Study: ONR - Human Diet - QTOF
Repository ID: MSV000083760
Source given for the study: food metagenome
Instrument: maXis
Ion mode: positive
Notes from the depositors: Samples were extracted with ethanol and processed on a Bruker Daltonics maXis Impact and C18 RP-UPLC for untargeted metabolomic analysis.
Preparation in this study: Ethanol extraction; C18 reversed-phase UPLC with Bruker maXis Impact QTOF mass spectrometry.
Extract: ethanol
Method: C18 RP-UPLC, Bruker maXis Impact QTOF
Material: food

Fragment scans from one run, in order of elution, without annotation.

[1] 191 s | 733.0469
115.036: 14%
131.002: 26%
149.013: 24%
167.015: 4%
223.049: 4%
377.015: 26%
602.027: 9%
622.033: 67%
623.032: 9%
644.012: 100%
645.013: 11%

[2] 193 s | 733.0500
112.990: 12%
115.036: 9%
131.001: 42%
149.011: 26%
377.018: 26%
602.025: 10%
622.034: 100%
623.032: 12%
644.010: 71%
645.020: 19%

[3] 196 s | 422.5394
82.982: 30%
98.976: 38%
131.001: 100%
149.012: 93%
167.021: 25%
247.939: 17%

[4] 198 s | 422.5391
98.977: 22%
112.988: 15%
116.986: 9%
131.001: 100%
149.011: 47%
167.022: 23%
393.978: 9%
411.982: 9%
415.964: 9%

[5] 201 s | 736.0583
115.038: 7%
131.000: 34%
149.012: 25%
167.024: 5%
377.019: 14%
386.022: 7%
602.015: 11%
622.024: 53%
623.035: 5%
624.050: 4%
644.010: 100%
645.011: 16%

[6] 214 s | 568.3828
70.064: 9%
86.097: 12%
101.072: 5%
115.086: 10%
129.067: 5%
146.093: 15%
157.062: 4%
185.164: 26%
186.169: 5%
198.122: 10%
211.144: 4%
213.159: 38%
214.163: 7%
226.121: 45%
227.120: 4%
243.145: 100%
244.150: 16%

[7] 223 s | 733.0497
115.037: 11%
131.002: 41%
132.009: 4%
149.011: 16%
167.022: 6%
377.019: 9%
602.028: 12%
622.030: 67%
623.027: 14%
644.011: 100%
645.015: 9%

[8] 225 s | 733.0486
115.036: 6%
131.001: 30%
149.012: 16%
377.018: 25%
602.028: 8%
622.028: 49%
623.036: 8%
644.009: 100%
645.010: 8%

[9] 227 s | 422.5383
98.975: 15%
112.990: 29%
131.001: 97%
132.005: 27%
149.011: 100%
167.023: 25%
279.977: 14%
285.956: 15%

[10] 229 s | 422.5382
90.976: 18%
100.990: 15%
112.990: 32%
131.002: 100%
149.012: 81%
167.018: 15%
220.937: 15%
313.203: 13%
393.975: 13%

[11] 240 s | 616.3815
86.097: 6%
115.086: 5%
146.091: 8%
198.124: 6%
226.119: 22%
233.166: 20%
243.145: 56%
244.146: 6%
261.160: 18%
269.940: 6%
287.947: 7%
289.945: 7%
331.952: 14%
333.952: 7%
351.959: 14%
353.957: 7%
373.962: 7%
393.971: 29%
395.968: 6%
413.979: 19%
415.973: 22%
455.987: 20%
457.988: 6%
475.993: 29%
477.988: 29%
540.007: 100%
558.017: 30%
613.343: 6%

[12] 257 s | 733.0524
131.002: 20%
149.010: 9%
377.015: 20%
602.030: 6%
622.031: 48%
623.026: 5%
644.009: 100%
645.006: 8%
